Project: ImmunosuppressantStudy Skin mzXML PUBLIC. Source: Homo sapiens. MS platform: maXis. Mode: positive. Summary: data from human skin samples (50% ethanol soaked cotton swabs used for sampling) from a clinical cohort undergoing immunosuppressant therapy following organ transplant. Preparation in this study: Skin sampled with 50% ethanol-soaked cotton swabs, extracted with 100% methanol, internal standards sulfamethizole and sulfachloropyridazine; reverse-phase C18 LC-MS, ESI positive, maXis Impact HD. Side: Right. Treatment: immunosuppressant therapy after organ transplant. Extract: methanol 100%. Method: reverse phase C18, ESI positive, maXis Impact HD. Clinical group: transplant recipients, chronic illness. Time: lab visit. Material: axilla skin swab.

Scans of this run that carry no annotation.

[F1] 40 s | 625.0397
331.9520; 25,
351.9603; 24,
393.9708; 43,
413.9755; 32,
415.9720; 31,
455.9880; 35,
475.9934; 48,
477.9885; 66,
478.9885; 21,
540.0049; 153,
541.0089; 36,
558.0151; 55,
622.0281; 1000,
623.0310; 344

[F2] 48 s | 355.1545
97.0028; 93,
98.9754; 83,
112.9921; 125,
115.0086; 110,
116.9987; 86,
130.9801; 78,
131.0035; 164,
133.0178; 381,
134.9626; 78,
149.0142; 242,
150.0165; 90,
151.0294; 156,
157.0801; 78,
165.0434; 88,
167.0208; 147,
168.0249; 88,
169.0374; 117,
171.0312; 86,
173.0489; 372,
181.0429; 78,
189.0475; 127,
191.0595; 423,
207.0544; 181,
208.0527; 49,
209.0701; 719,
210.0757; 115,
213.0616; 61,
219.0531; 1000,
220.0560; 306,
225.0581; 56,
237.0656; 702,
238.0705; 156,
307.1462; 125,
308.1483; 66

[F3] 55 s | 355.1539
112.9917; 230,
113.0160; 60,
115.0076; 194,
131.0047; 119,
133.0178; 244,
147.0340; 76,
149.0119; 226,
151.0298; 322,
157.0835; 55,
165.0062; 72,
165.0439; 100,
167.0220; 161,
169.0372; 124,
171.0339; 319,
173.0484; 360,
181.0392; 51,
183.0542; 76,
189.0439; 287,
190.0450; 69,
191.0596; 657,
191.1259; 51,
192.0587; 132,
193.0388; 53,
195.0543; 80,
207.0546; 572,
209.0697; 1000,
210.0733; 108,
211.0705; 53,
219.0545; 859,
220.0567; 228,
221.0557; 118,
223.0455; 72,
232.0916; 60,
237.0658; 811,
238.0681; 147,
307.1419; 72

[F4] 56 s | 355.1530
112.9938; 209,
115.0054; 112,
131.0022; 218,
133.0176; 140,
149.0130; 252,
151.0281; 223,
157.0162; 121,
165.0437; 81,
167.0244; 212,
168.0250; 54,
169.0365; 131,
171.0322; 281,
173.0486; 381,
183.0526; 89,
189.0442; 298,
189.0749; 68,
190.0491; 147,
191.0587; 656,
192.0616; 109,
193.0358; 81,
193.0649; 60,
197.8633; 51,
207.0116; 54,
207.0539; 581,
208.0581; 80,
209.0710; 949,
210.0706; 97,
211.0701; 61,
219.0528; 1000,
219.2000; 65,
220.0560; 143,
230.0633; 52,
231.0613; 52,
237.0642; 914,
238.0724; 80,
241.0659; 54

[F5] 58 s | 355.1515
110.9802; 71,
112.9910; 149,
115.0089; 104,
129.0265; 83,
131.0015; 66,
133.0193; 245,
137.8444; 73,
147.9990; 76,
149.0109; 189,
151.0314; 234,
157.0853; 68,
165.0044; 76,
165.0466; 101,
167.0246; 113,
169.0451; 59,
171.0335; 264,
173.0496; 427,
175.0444; 61,
183.0564; 111,
189.0437; 241,
191.0597; 606,
207.0544; 599,
208.0554; 57,
209.0698; 1000,
210.0757; 97,
214.0800; 78,
219.0551; 979,
220.0611; 73,
221.0597; 109,
225.0674; 59,
227.0781; 64,
237.0650; 634,
244.9588; 83,
247.0797; 73,
249.0965; 92,
307.1405; 76

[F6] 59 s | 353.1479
112.9924; 132,
115.0109; 47,
115.0319; 54,
131.0033; 122,
132.0052; 83,
133.0165; 146,
133.0424; 62,
137.0948; 59,
145.0197; 52,
147.0290; 56,
149.0090; 158,
151.0303; 214,
165.0080; 89,
166.0099; 68,
167.0252; 208,
171.0325; 299,
172.0353; 49,
173.0485; 236,
189.0422; 351,
191.0047; 62,
191.0276; 82,
191.0608; 378,
192.0592; 85,
207.0537; 493,
209.0698; 1000,
210.0729; 57,
211.0743; 52,
219.0534; 724,
220.0619; 116,
225.0730; 50,
237.0646; 493,
253.0635; 56,
261.0736; 76,
267.1124; 62,
289.1404; 61,
307.1406; 50

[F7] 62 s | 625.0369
331.9536; 28,
393.9713; 55,
413.9781; 25,
415.9724; 27,
455.9893; 38,
475.9920; 44,
477.9878; 71,
540.0044; 144,
541.0096; 45,
558.0159; 50,
622.0291; 1000,
623.0313; 366

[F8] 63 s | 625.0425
245.9374; 21,
331.9527; 29,
351.9596; 29,
393.9704; 47,
413.9773; 35,
415.9704; 35,
455.9854; 42,
475.9940; 45,
477.9896; 74,
540.0050; 154,
541.0078; 51,
558.0163; 60,
622.0285; 1000,
623.0311; 376

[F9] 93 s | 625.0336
269.9373; 21,
289.9420; 20,
331.9528; 26,
351.9594; 30,
393.9703; 50,
413.9756; 28,
415.9731; 30,
455.9868; 37,
475.9930; 49,
477.9884; 62,
540.0056; 144,
541.0092; 36,
558.0145; 66,
622.0286; 1000,
623.0315; 382

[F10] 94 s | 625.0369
331.9541; 32,
351.9598; 21,
393.9695; 50,
413.9752; 30,
415.9718; 29,
455.9863; 36,
475.9942; 38,
477.9895; 76,
540.0056; 179,
541.0070; 47,
558.0165; 47,
559.0185; 21,
622.0286; 1000,
623.0308; 366

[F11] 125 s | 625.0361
331.9543; 32,
351.9600; 23,
393.9711; 49,
413.9752; 38,
415.9725; 33,
455.9873; 33,
475.9932; 70,
477.9872; 68,
478.9923; 20,
540.0060; 158,
541.0089; 53,
558.0166; 58,
559.0194; 21,
622.0287; 1000,
623.0304; 366

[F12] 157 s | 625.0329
289.9434; 24,
329.9590; 21,
331.9547; 24,
393.9702; 40,
413.9760; 29,
415.9721; 32,
455.9873; 28,
475.9920; 38,
477.9887; 85,
540.0049; 143,
541.0067; 54,
558.0160; 50,
622.0284; 1000,
623.0302; 349

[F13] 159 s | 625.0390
289.9425; 21,
331.9541; 45,
351.9574; 32,
393.9707; 46,
413.9775; 35,
415.9719; 34,
455.9883; 43,
475.9922; 38,
477.9887; 83,
540.0051; 162,
541.0046; 44,
558.0150; 46,
622.0285; 1000,
623.0314; 394

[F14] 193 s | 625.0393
289.9435; 20,
331.9555; 25,
393.9698; 58,
413.9761; 43,
415.9703; 33,
455.9876; 50,
475.9937; 48,
477.9890; 62,
540.0048; 176,
541.0070; 37,
558.0161; 64,
622.0284; 1000,
623.0314; 361

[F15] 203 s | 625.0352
269.9375; 21,
331.9538; 25,
393.9701; 45,
413.9760; 25,
415.9730; 25,
455.9844; 36,
475.9936; 30,
477.9893; 63,
540.0053; 142,
541.0063; 47,
558.0148; 53,
622.0283; 1000,
623.0308; 390

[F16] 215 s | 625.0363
331.9526; 27,
393.9686; 39,
413.9728; 24,
455.9864; 40,
475.9924; 41,
477.9887; 69,
540.0065; 162,
541.0098; 42,
558.0162; 55,
622.0289; 1000,
623.0316; 341

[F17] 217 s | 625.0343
289.9437; 22,
331.9540; 25,
351.9581; 32,
393.9700; 56,
413.9753; 37,
415.9730; 21,
455.9881; 43,
475.9937; 54,
477.9875; 59,
478.9898; 21,
540.0052; 168,
541.0073; 29,
558.0153; 55,
622.0283; 1000,
623.0303; 359

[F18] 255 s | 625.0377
331.9547; 27,
393.9713; 67,
413.9743; 24,
455.9867; 28,
475.9926; 44,
477.9883; 77,
540.0049; 141,
541.0117; 54,
558.0152; 60,
622.0286; 1000,
623.0314; 373

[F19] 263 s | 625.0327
331.9560; 33,
393.9712; 48,
413.9742; 26,
415.9726; 21,
455.9868; 38,
475.9908; 40,
477.9892; 65,
478.9949; 23,
540.0059; 159,
541.0065; 61,
558.0150; 47,
622.0289; 1000,
623.0312; 321

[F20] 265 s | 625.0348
287.9471; 23,
289.9455; 23,
331.9536; 39,
351.9601; 24,
353.9553; 22,
393.9712; 47,
413.9737; 31,
455.9880; 54,
475.9947; 40,
477.9884; 67,
478.9909; 25,
540.0030; 187,
541.0115; 53,
558.0144; 66,
622.0292; 1000,
623.0307; 327

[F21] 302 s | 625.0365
289.9423; 21,
331.9536; 28,
393.9703; 49,
413.9765; 29,
415.9713; 33,
455.9879; 28,
475.9936; 46,
477.9894; 65,
478.9905; 25,
540.0054; 146,
541.0100; 45,
558.0178; 54,
622.0293; 1000,
623.0310; 300

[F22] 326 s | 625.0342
329.9557; 23,
331.9547; 25,
351.9593; 25,
393.9699; 50,
413.9757; 24,
415.9731; 30,
455.9897; 30,
475.9922; 64,
477.9877; 74,
540.0059; 138,
541.0076; 46,
558.0185; 44,
622.0281; 1000,
623.0312; 383

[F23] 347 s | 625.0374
289.9437; 33,
331.9543; 38,
393.9703; 41,
413.9760; 40,
415.9742; 28,
455.9854; 35,
475.9930; 63,
477.9894; 92,
540.0056; 156,
541.0073; 48,
558.0154; 42,
622.0295; 1000,
623.0317; 353

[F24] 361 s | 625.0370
289.9416; 24,
331.9561; 30,
351.9614; 37,
393.9702; 35,
413.9756; 36,
415.9692; 20,
455.9884; 54,
475.9930; 44,
477.9890; 71,
540.0052; 195,
541.0104; 51,
558.0150; 51,
622.0285; 1000,
623.0310; 357

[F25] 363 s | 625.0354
125.9914; 25,
204.9733; 20,
289.9445; 22,
290.9248; 25,
311.9501; 22,
331.9522; 38,
351.9613; 22,
393.9712; 71,
413.9767; 56,
415.9726; 40,
455.9858; 41,
457.9857; 22,
475.9948; 70,
477.9895; 111,
478.9917; 22,
540.0046; 197,
541.0075; 37,
558.0167; 69,
622.0276; 1000,
623.0309; 436

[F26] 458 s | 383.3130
211.0224; 68,
215.1123; 84,
225.0768; 116,
361.3042; 68,
381.4230; 96,
383.3113; 1000

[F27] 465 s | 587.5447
97.0985; 86,
104.0088; 84,
193.0720; 101,
209.1204; 74,
229.1011; 74,
230.1513; 79,
293.1367; 76,
293.8804; 79,
297.2012; 74,
298.2836; 91,
300.1921; 79,
381.0382; 86,
401.1931; 79,
443.2637; 52,
558.0322; 84,
587.5425; 1000

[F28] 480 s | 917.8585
170.0344; 37,
254.0527; 50,
353.3036; 208,
354.3073; 101,
438.8253; 45,
448.8100; 41,
503.7294; 39,
544.8188; 39,
586.9722; 26,
587.4425; 29,
587.5483; 1000,
588.0500; 39,
588.5527; 385,
589.5531; 51

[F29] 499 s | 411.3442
123.0528; 54,
125.0936; 59,
189.0177; 59,
201.1716; 67,
271.1214; 55,
293.0755; 52,
301.1435; 86,
409.2111; 50,
409.3274; 126,
411.3437; 1000

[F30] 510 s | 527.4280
100.1201; 26,
123.0396; 47,
123.0848; 30,
133.1002; 26,
171.1034; 27,
179.0660; 26,
184.8887; 21,
189.1245; 33,
203.1309; 25,
236.1538; 26,
253.8783; 27,
279.1280; 26,
362.1872; 25,
392.2137; 25,
465.2728; 29,
501.8184; 25,
524.5975; 20,
524.8076; 23,
525.5564; 25,
527.4290; 1000
